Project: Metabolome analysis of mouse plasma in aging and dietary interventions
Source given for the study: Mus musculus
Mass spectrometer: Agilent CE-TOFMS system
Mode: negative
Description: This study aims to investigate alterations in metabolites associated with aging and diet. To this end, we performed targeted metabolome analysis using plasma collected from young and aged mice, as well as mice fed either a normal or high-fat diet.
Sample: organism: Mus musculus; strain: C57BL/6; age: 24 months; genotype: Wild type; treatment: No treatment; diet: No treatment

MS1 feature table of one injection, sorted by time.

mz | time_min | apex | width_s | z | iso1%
118.965 | 0.71 | 2.0e3 | 5 | - | -
118.876 | 0.71 | 1.6e3 | 5 | - | -
60.113 | 0.73 | 9.0e3 | 8 | - | -
120.174 | 0.73 | 8.6e3 | 7 | - | -
61.090 | 0.73 | 3.2e3 | 5 | - | -
60.185 | 0.74 | 7.1e3 | 18 | - | -
58.581 | 0.75 | 3.4e3 | 5 | - | -
118.984 | 0.75 | 1.9e3 | 5 | - | -
150.044 | 0.75 | 1.6e3 | 11 | - | -
120.352 | 0.76 | 5.3e3 | 5 | - | -
120.614 | 0.76 | 3.8e3 | 3 | - | -
124.032 | 0.76 | 2.6e3 | 12 | - | -
121.381 | 0.76 | 2.2e3 | 11 | - | -
121.510 | 0.76 | 1.9e3 | 6 | - | -
60.374 | 0.77 | 5.0e3 | 5 | - | -
77.995 | 0.77 | 3.5e3 | 182 | - | -
60.167 | 0.79 | 7.3e3 | 11 | - | -
92.191 | 0.79 | 3.8e3 | 7 | - | -
60.610 | 0.79 | 3.5e3 | 4 | - | -
60.727 | 0.79 | 3.4e3 | 5 | - | -
92.314 | 0.79 | 2.8e3 | 4 | - | -
123.994 | 0.79 | 2.7e3 | 9 | - | -
61.743 | 0.79 | 1.7e3 | 5 | - | -
92.133 | 0.80 | 8.1e3 | 8 | - | -
75.980 | 0.80 | 2.0e3 | 41 | - | -
682.011 | 0.80 | 1.9e3 | 7 | - | -
121.516 | 0.83 | 1.9e3 | 5 | - | -
118.604 | 0.84 | 2.0e3 | 8 | - | -
61.118 | 0.86 | 2.9e3 | 5 | - | -
60.818 | 0.86 | 2.9e3 | 7 | - | -
61.847 | 0.86 | 1.5e3 | 3 | - | -
122.042 | 0.87 | 2.9e3 | 7 | - | -
61.637 | 0.87 | 1.7e3 | 7 | - | -
137.048 | 0.89 | 2.1e3 | 34 | - | -
118.559 | 0.89 | 2.0e3 | 7 | - | -
58.634 | 0.90 | 4.0e3 | 4 | - | -
60.148 | 0.91 | 7.4e3 | 6 | - | -
120.447 | 0.91 | 4.8e3 | 5 | - | -
121.279 | 0.91 | 2.4e3 | 7 | - | -
60.117 | 0.93 | 9.3e3 | 4 | - | -
155.004 | 0.93 | 1.6e3 | 53 | - | -
120.985 | 0.94 | 2.7e3 | 9 | - | -
61.291 | 0.94 | 2.2e3 | 7 | - | -
62.028 | 0.95 | 2.6e3 | 5 | - | -
118.161 | 0.95 | 2.2e3 | 7 | - | -
92.219 | 0.99 | 3.1e3 | 4 | - | -
121.753 | 0.99 | 1.7e3 | 5 | - | -
61.364 | 1.00 | 2.0e3 | 5 | - | -
120.678 | 1.01 | 3.4e3 | 6 | - | -
61.500 | 1.01 | 1.9e3 | 4 | - | -
124.040 | 1.02 | 2.5e3 | 3 | - | -
61.811 | 1.02 | 1.5e3 | 3 | - | -
92.147 | 1.03 | 8.0e3 | 9 | - | -
58.874 | 1.03 | 4.3e3 | 5 | - | -
61.227 | 1.03 | 2.4e3 | 5 | - | -
61.436 | 1.03 | 1.9e3 | 5 | - | -
58.526 | 1.04 | 2.9e3 | 5 | - | -
61.669 | 1.04 | 1.7e3 | 4 | - | -
60.809 | 1.05 | 3.0e3 | 4 | - | -
106.026 | 1.05 | 1.9e3 | 5 | - | -
120.652 | 1.08 | 3.6e3 | 6 | - | -
124.032 | 1.08 | 2.5e3 | 3 | - | -
118.477 | 1.09 | 2.2e3 | 6 | - | -
134.044 | 1.09 | 2.1e3 | 90 | - | -
118.680 | 1.09 | 1.9e3 | 5 | - | -
120.287 | 1.10 | 6.1e3 | 5 | - | -
60.275 | 1.10 | 6.0e3 | 5 | - | -
118.521 | 1.10 | 2.2e3 | 8 | - | -
118.870 | 1.10 | 2.0e3 | 7 | - | -
118.730 | 1.10 | 2.0e3 | 8 | - | -
91.034 | 1.11 | 1.8e3 | 9 | - | -
96.970 | 1.11 | 1.6e3 | 24 | - | -
118.616 | 1.12 | 2.0e3 | 11 | - | -
118.268 | 1.13 | 2.3e3 | 5 | - | -
60.167 | 1.14 | 7.3e3 | 14 | - | -
682.022 | 1.14 | 1.9e3 | 40 | - | -
61.848 | 1.14 | 1.5e3 | 6 | - | -
62.062 | 1.15 | 1.6e3 | 7 | - | -
118.768 | 1.16 | 1.8e3 | 5 | - | -
92.133 | 1.18 | 8.5e3 | 11 | - | -
61.546 | 1.18 | 1.9e3 | 7 | - | -
118.832 | 1.19 | 1.7e3 | 4 | - | -
61.820 | 1.19 | 1.5e3 | 5 | - | -
60.185 | 1.20 | 7.3e3 | 7 | - | -
62.026 | 1.21 | 2.7e3 | 20 | - | -
118.521 | 1.21 | 2.1e3 | 7 | - | -
75.980 | 1.21 | 1.7e3 | 15 | - | -
120.191 | 1.22 | 8.6e3 | 10 | - | -
121.279 | 1.22 | 2.3e3 | 6 | - | -
59.810 | 1.23 | 1.1e4 | 6 | - | -
119.950 | 1.24 | 7.8e3 | 4 | - | -
60.741 | 1.24 | 3.2e3 | 5 | - | -
118.800 | 1.26 | 1.9e3 | 6 | - | -
58.741 | 1.28 | 4.5e3 | 3 | - | -
59.761 | 1.29 | 1.1e4 | 6 | - | -
58.938 | 1.29 | 4.8e3 | 8 | - | -
60.465 | 1.29 | 4.5e3 | 5 | - | -
120.243 | 1.30 | 6.9e3 | 10 | - | -
120.965 | 1.31 | 2.8e3 | 5 | - | -
123.994 | 1.32 | 2.6e3 | 10 | - | -
61.445 | 1.33 | 2.1e3 | 3 | - | -
155.000 | 1.34 | 1.4e3 | 6 | - | -
58.892 | 1.35 | 4.2e3 | 7 | - | -
118.597 | 1.35 | 2.1e3 | 5 | - | -
58.816 | 1.36 | 4.4e3 | 9 | - | -
96.970 | 1.38 | 1.6e3 | 4 | - | -
61.601 | 1.39 | 1.7e3 | 7 | - | -
61.710 | 1.39 | 1.6e3 | 7 | - | -
59.779 | 1.40 | 1.1e4 | 5 | - | -
61.163 | 1.40 | 2.7e3 | 5 | - | -
118.661 | 1.40 | 1.8e3 | 5 | - | -
124.032 | 1.41 | 2.4e3 | 9 | - | -
118.205 | 1.41 | 2.4e3 | 6 | - | -
118.692 | 1.42 | 1.9e3 | 9 | - | -
92.191 | 1.43 | 3.8e3 | 41 | - | -
60.637 | 1.44 | 3.5e3 | 5 | - | -
92.219 | 1.44 | 3.4e3 | 5 | - | -
120.486 | 1.45 | 4.5e3 | 6 | - | -
61.432 | 1.46 | 2.0e3 | 10 | - | -
58.502 | 1.48 | 2.6e3 | 6 | - | -
118.889 | 1.49 | 1.7e3 | 5 | - | -
58.901 | 1.50 | 4.4e3 | 13 | - | -
120.876 | 1.50 | 2.8e3 | 5 | - | -
96.974 | 1.50 | 1.5e3 | 7 | - | -
60.117 | 1.51 | 9.2e3 | 5 | - | -
118.933 | 1.51 | 2.0e3 | 13 | - | -
60.959 | 1.52 | 2.7e3 | 5 | - | -
60.682 | 1.53 | 3.6e3 | 7 | - | -
92.219 | 1.53 | 3.4e3 | 3 | - | -
122.043 | 1.53 | 2.8e3 | 5 | - | -
118.642 | 1.53 | 2.0e3 | 7 | - | -
118.782 | 1.53 | 1.9e3 | 7 | - | -
121.721 | 1.53 | 1.6e3 | 7 | - | -
60.854 | 1.54 | 2.8e3 | 8 | - | -
137.048 | 1.54 | 1.9e3 | 26 | - | -
121.561 | 1.54 | 1.8e3 | 5 | - | -
61.564 | 1.54 | 1.7e3 | 5 | - | -
144.996 | 1.54 | 1.5e3 | 58 | - | -
61.839 | 1.54 | 1.5e3 | 5 | - | -
60.207 | 1.57 | 6.6e3 | 5 | - | -
61.090 | 1.57 | 3.3e3 | 21 | - | -
124.036 | 1.57 | 2.7e3 | 45 | - | -
61.264 | 1.57 | 2.3e3 | 5 | - | -
61.109 | 1.58 | 3.0e3 | 8 | - | -
59.979 | 1.60 | 1.2e4 | 4 | - | -
61.191 | 1.60 | 2.6e3 | 7 | - | -
118.161 | 1.60 | 2.3e3 | 5 | - | -
118.306 | 1.60 | 2.2e3 | 5 | - | -
120.767 | 1.61 | 3.2e3 | 10 | - | -
121.253 | 1.61 | 2.5e3 | 7 | - | -
119.989 | 1.62 | 7.1e3 | 4 | - | -
60.329 | 1.63 | 5.4e3 | 7 | - | -
61.168 | 1.63 | 2.7e3 | 10 | - | -
137.044 | 1.64 | 1.9e3 | 9 | - | -
58.661 | 1.65 | 4.1e3 | 4 | - | -
92.404 | 1.65 | 2.1e3 | 8 | - | -
61.706 | 1.65 | 1.6e3 | 7 | - | -
121.818 | 1.65 | 1.6e3 | 5 | - | -
106.022 | 1.67 | 2.1e3 | 49 | - | -
61.592 | 1.67 | 1.8e3 | 6 | - | -
61.655 | 1.67 | 1.6e3 | 8 | - | -
58.536 | 1.68 | 2.9e3 | 5 | - | -
61.610 | 1.68 | 1.9e3 | 6 | - | -
194.984 | 1.68 | 1.6e3 | 8 | - | -
120.678 | 1.70 | 3.4e3 | 4 | - | -
60.755 | 1.70 | 3.1e3 | 7 | - | -
118.218 | 1.70 | 2.3e3 | 5 | - | -
118.515 | 1.71 | 2.2e3 | 10 | - | -
134.048 | 1.72 | 2.1e3 | 6 | - | -
118.458 | 1.72 | 2.1e3 | 5 | - | -
59.865 | 1.73 | 9.6e3 | 5 | - | -
120.985 | 1.73 | 2.8e3 | 7 | - | -
121.228 | 1.73 | 2.5e3 | 7 | - | -
61.323 | 1.74 | 2.3e3 | 5 | - | -
58.942 | 1.75 | 4.8e3 | 5 | - | -
92.163 | 1.75 | 4.5e3 | 5 | - | -
77.026 | 1.75 | 2.4e3 | 4 | - | -
96.974 | 1.75 | 1.4e3 | 11 | - | -
59.842 | 1.77 | 9.9e3 | 5 | - | -
120.735 | 1.77 | 3.3e3 | 5 | - | -
58.915 | 1.78 | 4.3e3 | 3 | - | -
60.555 | 1.78 | 4.0e3 | 4 | - | -
61.564 | 1.78 | 1.8e3 | 4 | - | -
61.109 | 1.79 | 2.8e3 | 4 | - | -
92.191 | 1.80 | 3.8e3 | 13 | - | -
155.005 | 1.80 | 1.5e3 | 69 | - | -
61.090 | 1.81 | 3.5e3 | 9 | - | -
92.359 | 1.81 | 2.3e3 | 7 | - | -
96.970 | 1.81 | 1.7e3 | 16 | - | -
61.697 | 1.81 | 1.6e3 | 7 | - | -
60.094 | 1.82 | 1.0e4 | 5 | - | -
120.326 | 1.82 | 6.0e3 | 5 | - | -
61.747 | 1.82 | 1.6e3 | 9 | - | -
60.573 | 1.83 | 3.8e3 | 6 | - | -
58.888 | 1.84 | 4.3e3 | 9 | - | -
121.587 | 1.84 | 1.8e3 | 3 | - | -
60.410 | 1.85 | 5.0e3 | 7 | - | -
137.048 | 1.85 | 1.9e3 | 13 | - | -
61.537 | 1.85 | 1.8e3 | 5 | - | -
58.537 | 1.87 | 2.9e3 | 3 | - | -
